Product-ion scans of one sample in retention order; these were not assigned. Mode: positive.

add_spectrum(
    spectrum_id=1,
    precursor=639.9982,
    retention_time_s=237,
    ions=[(175.1195,79),(280.2569,69),(299.1460,74),(308.1072,102),(315.1877,95),(327.2515,223),(331.1777,70),(334.1724,77),(373.1689,115),(384.1273,103),(417.1583,227),(445.2248,98),(489.2157,190),(568.2542,999),(569.2554,238),(570.2695,106),(571.2593,96),(584.2444,184),(612.3112,111),(636.2877,110),(637.3068,104),(638.3011,89)]
)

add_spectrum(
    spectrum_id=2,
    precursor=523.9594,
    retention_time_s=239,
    ions=[(95.0633,400),(111.1094,422),(137.0631,407),(145.1020,414),(178.1204,496),(188.0504,614),(239.1561,429),(265.1438,414),(277.1604,392),(278.2102,548),(279.2285,392),(329.1311,570),(390.1487,377),(408.1718,659),(426.1778,999),(427.1889,673),(439.2162,400),(485.3033,385),(514.2197,429),(522.1458,607),(522.2293,740),(522.3889,385)]
)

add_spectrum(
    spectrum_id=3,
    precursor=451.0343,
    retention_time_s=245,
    ions=[(155.1051,634),(159.0310,666),(176.0664,698),(208.1037,999),(231.1212,713),(232.1279,682),(237.1476,682),(242.1593,682),(251.0956,745),(262.1677,824),(290.1517,809),(318.1862,682),(352.8690,698),(355.1194,698),(381.2170,872),(383.1265,650),(390.2688,967),(399.3163,792),(404.8033,745),(448.3563,650),(449.1953,729),(449.3176,729)]
)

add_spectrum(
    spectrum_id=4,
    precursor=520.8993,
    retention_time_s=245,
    ions=[(95.0867,448),(99.9863,448),(113.0077,370),(156.0932,464),(272.0849,425),(278.2053,613),(301.1324,393),(312.1112,496),(327.2529,401),(337.1464,401),(349.8658,503),(390.2892,480),(409.1865,999),(426.1784,433),(427.1804,527),(460.1181,393),(467.1417,385),(503.3049,433),(518.2308,677),(518.3577,385),(519.2281,582),(519.3211,393)]
)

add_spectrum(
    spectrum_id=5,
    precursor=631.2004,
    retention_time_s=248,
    ions=[(111.0822,82),(161.1360,62),(200.0777,69),(223.0776,87),(226.9576,90),(263.1255,71),(271.0911,75),(317.2036,66),(325.2015,69),(326.1520,81),(326.1972,65),(327.2505,999),(328.2543,277),(335.0464,65),(356.9105,69),(413.2557,66),(417.1853,65),(492.8738,62),(497.1556,66),(552.1638,62),(628.7902,90),(629.2825,85)]
)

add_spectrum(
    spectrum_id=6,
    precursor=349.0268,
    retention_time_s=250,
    ions=[(121.0632,520),(143.0849,418),(156.0807,561),(176.1192,500),(209.0579,530),(219.2154,438),(224.1073,581),(251.1082,449),(256.0999,438),(277.1805,459),(286.0339,459),(287.2031,469),(291.1594,469),(321.1467,673),(325.8503,449),(328.9002,428),(329.6514,449),(334.2164,469),(334.2746,571),(346.1642,469),(347.1803,999),(347.2120,561)]
)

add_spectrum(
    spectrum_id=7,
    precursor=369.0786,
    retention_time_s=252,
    ions=[(98.0403,320),(105.0698,304),(121.0645,516),(121.1035,570),(138.0600,396),(149.1333,299),(154.0115,282),(183.1012,472),(184.1049,309),(203.1396,635),(211.1403,353),(211.1448,602),(218.0824,293),(254.1852,472),(270.1753,299),(291.0236,288),(293.1736,386),(295.1901,999),(323.2080,309),(351.2541,418),(367.1154,299),(367.2164,668)]
)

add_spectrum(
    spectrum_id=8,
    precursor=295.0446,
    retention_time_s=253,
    ions=[(110.9250,116),(111.0424,105),(127.0546,118),(137.0600,599),(139.0650,114),(145.1021,144),(147.0794,131),(160.1351,234),(161.1323,114),(165.0910,153),(187.1473,103),(197.9749,129),(231.1724,201),(231.2180,111),(232.9918,105),(249.1846,396),(250.1851,107),(276.8162,135),(277.1808,999),(278.1829,286),(293.2079,350),(293.2475,170)]
)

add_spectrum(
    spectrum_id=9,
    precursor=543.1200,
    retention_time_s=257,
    ions=[(144.0469,563),(233.1013,586),(235.1446,563),(272.9492,505),(317.1614,517),(319.2346,540),(324.1857,609),(326.8680,551),(340.2470,723),(349.1955,999),(385.0575,517),(385.2855,632),(408.2867,505),(409.1880,563),(485.3128,528),(498.4887,528),(501.1981,758),(507.4956,540),(525.3049,517),(525.3824,540),(541.2244,861),(541.2697,574)]
)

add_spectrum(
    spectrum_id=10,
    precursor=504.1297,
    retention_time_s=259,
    ions=[(135.0020,281),(147.0746,281),(172.1003,281),(196.1366,372),(201.0897,281),(226.9527,313),(299.2221,294),(317.0974,287),(318.0763,326),(324.1891,281),(325.1842,287),(326.0587,294),(327.9698,287),(382.2505,300),(391.2952,999),(393.0692,287),(401.1956,346),(437.1877,353),(443.1790,372),(457.2623,300),(473.2958,287),(501.1353,287)]
)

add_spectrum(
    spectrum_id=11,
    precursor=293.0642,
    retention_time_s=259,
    ions=[(111.0445,204),(114.0914,194),(135.1130,199),(136.9351,222),(137.0592,601),(140.1065,190),(143.0810,194),(147.1180,268),(160.1352,999),(176.9787,227),(203.1759,231),(231.1740,227),(241.1239,217),(241.1672,236),(249.1800,217),(249.2039,227),(255.2694,208),(273.2123,217),(275.1961,194),(277.1797,957),(278.1866,236),(281.1042,231)]
)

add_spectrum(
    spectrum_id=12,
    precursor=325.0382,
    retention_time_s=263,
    ions=[(95.0499,206),(98.9741,244),(111.1169,234),(119.0900,239),(151.1257,234),(151.1526,263),(160.1198,244),(221.1521,296),(237.1458,268),(267.0857,249),(283.1068,210),(285.1151,210),(285.2793,382),(288.0811,282),(288.1757,234),(295.2355,229),(297.9226,249),(307.1851,225),(310.2772,268),(323.1505,239),(323.2247,999),(323.2602,239)]
)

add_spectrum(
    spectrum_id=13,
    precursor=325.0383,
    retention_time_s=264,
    ions=[(97.0079,788),(111.1222,701),(127.0411,754),(149.1406,894),(156.9872,824),(157.1094,999),(163.1483,894),(174.9197,701),(177.1165,736),(179.1432,806),(193.0827,894),(199.1695,788),(212.0209,806),(215.0892,911),(246.0690,964),(247.0659,736),(280.1752,824),(285.3042,719),(288.1552,754),(292.1963,754),(301.1325,841),(323.2582,736)]
)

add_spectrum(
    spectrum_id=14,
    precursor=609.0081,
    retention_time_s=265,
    ions=[(105.0750,61),(128.1089,43),(134.0974,659),(135.1000,69),(207.1489,43),(213.1177,38),(218.0649,45),(234.1481,177),(235.1513,64),(262.1447,485),(263.1475,190),(267.1493,40),(276.1578,101),(315.1893,38),(360.7486,41),(375.2269,999),(376.2318,233),(495.4004,48),(512.0609,45),(527.3411,43),(543.3878,76),(544.3873,56)]
)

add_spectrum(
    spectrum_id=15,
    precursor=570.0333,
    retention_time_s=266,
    ions=[(217.1021,206),(261.0767,238),(301.1508,238),(301.9898,225),(303.1634,275),(318.1263,206),(334.7118,238),(373.2079,999),(388.8237,270),(389.2084,316),(394.9619,229),(402.2052,206),(447.0303,252),(460.4389,234),(473.2573,385),(474.2756,270),(481.2635,270),(498.2578,861),(515.2562,284),(537.2925,220),(552.2300,229),(567.3199,234)]
)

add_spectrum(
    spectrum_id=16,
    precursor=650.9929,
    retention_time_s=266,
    ions=[(229.0686,317),(243.1371,335),(271.1071,335),(280.8776,354),(318.1470,323),(350.6857,416),(433.2123,999),(434.2129,472),(434.2594,472),(438.1891,335),(457.2276,304),(503.2588,428),(529.2115,459),(550.3328,317),(568.2537,571),(569.2452,292),(570.3589,298),(576.2786,695),(594.2966,602),(595.2986,310),(631.3638,385),(648.3643,385)]
)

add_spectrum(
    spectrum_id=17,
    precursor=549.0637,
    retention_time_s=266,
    ions=[(98.0536,304),(116.0835,310),(135.0838,293),(142.1234,293),(150.1300,367),(170.1161,712),(172.1016,276),(180.0995,999),(189.1183,310),(193.1630,327),(198.1142,281),(199.1258,345),(216.1209,396),(270.1892,322),(298.1653,333),(304.2281,281),(367.2229,471),(369.2416,873),(373.9001,293),(454.2759,276),(478.7456,356),(492.7199,304)]
)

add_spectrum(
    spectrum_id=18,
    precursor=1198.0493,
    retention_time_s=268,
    ions=[(244.9745,52),(288.9193,46),(389.8918,46),(431.3196,65),(470.8141,48),(487.3273,45),(570.3159,338),(571.3216,62),(572.3193,43),(602.9661,44),(606.7839,52),(651.3138,999),(652.3165,416),(652.4550,49),(653.3173,90),(654.3627,49),(667.2704,43),(751.0735,48),(859.1424,45),(944.2375,49),(984.5195,43),(1019.4124,61)]
)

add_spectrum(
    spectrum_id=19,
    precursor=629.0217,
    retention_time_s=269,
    ions=[(134.0996,579),(162.0898,999),(172.1094,260),(173.1004,212),(196.1339,220),(237.1205,268),(268.1696,584),(279.1757,216),(334.1766,599),(339.1122,264),(393.2176,208),(439.1779,400),(440.1794,252),(440.2310,212),(504.2804,460),(517.2260,244),(531.2413,723),(532.3162,216),(543.3935,300),(546.2365,216),(554.2995,408),(627.3110,328)]
)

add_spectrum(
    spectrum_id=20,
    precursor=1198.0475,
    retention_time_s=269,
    ions=[(260.2091,43),(262.1454,43),(300.2698,35),(302.1523,38),(321.0793,41),(370.1803,39),(375.1286,41),(513.2076,40),(543.3864,37),(553.2358,40),(560.3646,40),(570.3138,210),(571.3151,89),(632.3391,41),(651.3127,999),(652.3174,308),(653.3154,100),(672.2870,41),(719.2273,36),(764.1547,38),(847.4570,37),(1011.8203,41)]
)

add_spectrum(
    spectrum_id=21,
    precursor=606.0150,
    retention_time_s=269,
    ions=[(118.0689,46),(119.0827,49),(134.0969,697),(135.0996,78),(234.1496,174),(235.1559,39),(244.1280,37),(262.1437,835),(263.1492,108),(266.1140,57),(273.1334,51),(293.0270,43),(302.0520,36),(321.1434,37),(355.1684,37),(375.2280,999),(375.3407,37),(375.3925,37),(376.2297,169),(419.7466,41),(460.2209,38),(501.2382,35)]
)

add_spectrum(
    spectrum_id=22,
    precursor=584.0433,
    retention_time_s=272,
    ions=[(123.1150,102),(182.1283,94),(202.0759,90),(202.1297,110),(205.0688,94),(221.1410,110),(244.1335,999),(245.1392,201),(246.1429,83),(265.1733,90),(312.1248,100),(325.2149,102),(334.2021,94),(338.2272,83),(341.2055,319),(413.1347,90),(423.2400,83),(453.3472,87),(459.1371,92),(495.2808,83),(580.2939,132),(581.3137,114)]
)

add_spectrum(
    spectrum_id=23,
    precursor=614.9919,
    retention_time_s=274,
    ions=[(134.0961,999),(134.9723,333),(203.1046,444),(224.1675,407),(232.1243,362),(245.1370,348),(253.1440,400),(254.0822,340),(262.1394,710),(369.2002,400),(370.1350,437),(375.2219,481),(377.2273,599),(437.1597,355),(447.7677,340),(462.2435,451),(468.0854,385),(500.7669,348),(520.1414,407),(565.2807,392),(584.7610,348),(612.4064,429)]
)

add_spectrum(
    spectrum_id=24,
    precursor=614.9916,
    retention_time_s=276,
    ions=[(134.0980,546),(208.1319,406),(237.1237,325),(242.9296,302),(244.1335,482),(253.1187,285),(262.1440,261),(282.0733,261),(310.1040,273),(327.1637,308),(367.2498,273),(369.2099,999),(371.1235,308),(372.2131,267),(376.2402,285),(377.2368,360),(402.1538,732),(429.2356,261),(435.2974,314),(482.1707,302),(515.2452,674),(567.2081,331)]
)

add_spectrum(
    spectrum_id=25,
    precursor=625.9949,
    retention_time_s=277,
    ions=[(95.0888,580),(120.0888,516),(134.0951,505),(162.0878,957),(233.1169,580),(237.1227,860),(265.9716,548),(269.1522,580),(277.0619,516),(317.1010,505),(342.8885,580),(356.1524,634),(371.2117,580),(373.1660,645),(380.2890,526),(384.1761,537),(532.3171,591),(549.3769,526),(554.2990,881),(555.3124,516),(622.2856,752),(623.2941,999)]
)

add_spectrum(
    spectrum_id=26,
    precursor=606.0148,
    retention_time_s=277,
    ions=[(134.0976,347),(197.0745,111),(234.1458,219),(262.1471,186),(266.1169,162),(271.1035,138),(274.1048,109),(274.1442,174),(276.1591,130),(288.1623,132),(320.1744,116),(348.1797,107),(355.1650,507),(373.1657,112),(375.2288,999),(406.2469,130),(441.2050,124),(491.3195,109),(498.2236,247),(603.2814,312),(604.2910,347),(604.3848,120)]
)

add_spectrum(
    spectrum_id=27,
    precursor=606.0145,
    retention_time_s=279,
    ions=[(134.0998,437),(202.0817,217),(216.1326,185),(227.1208,188),(244.1314,210),(258.1202,207),(262.1447,264),(266.1135,364),(267.1215,251),(274.1387,324),(307.1161,176),(341.1520,299),(355.1619,999),(374.1962,210),(375.2289,807),(376.2286,358),(491.3208,188),(492.3260,415),(508.2447,185),(603.2852,531),(604.2963,430),(604.3743,210)]
)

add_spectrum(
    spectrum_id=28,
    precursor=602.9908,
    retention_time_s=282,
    ions=[(135.0969,227),(154.0931,322),(179.0846,232),(231.1334,286),(242.1016,232),(244.1288,404),(252.1028,300),(256.1333,232),(276.9455,227),(317.2081,250),(341.1430,291),(354.1662,340),(355.1628,395),(355.2269,241),(363.2402,241),(382.2586,227),(448.2481,236),(469.2693,232),(491.3233,790),(492.3217,259),(562.3639,232),(601.2779,999)]
)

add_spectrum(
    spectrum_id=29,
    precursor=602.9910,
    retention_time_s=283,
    ions=[(107.0565,254),(160.0743,243),(163.0976,228),(192.0692,269),(214.9259,248),(242.1637,248),(244.1312,290),(245.1179,254),(252.0935,378),(266.1198,450),(288.1519,471),(355.1662,455),(360.1821,290),(421.1603,248),(455.1375,233),(464.7537,243),(491.3251,999),(492.3299,259),(507.2422,243),(536.6599,243),(578.7071,243),(601.2806,445)]
)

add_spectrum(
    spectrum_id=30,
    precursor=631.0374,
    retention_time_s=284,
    ions=[(226.9483,561),(239.1319,464),(262.2196,421),(291.0817,429),(355.1635,438),(356.2797,473),(363.1380,412),(388.2118,534),(433.2031,552),(434.2242,429),(435.1628,605),(481.3053,394),(490.0817,385),(494.3293,482),(496.2294,394),(523.8511,482),(542.3008,999),(542.3430,491),(543.3520,385),(581.1707,403),(583.7018,385),(628.3369,543)]
)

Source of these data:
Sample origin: Cyanobacteria
Mass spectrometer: maXis
Preparation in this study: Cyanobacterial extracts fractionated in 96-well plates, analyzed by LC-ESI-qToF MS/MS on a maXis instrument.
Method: LC-ESI-qToF MS/MS, maXis
Dataset: Cyanobacteria
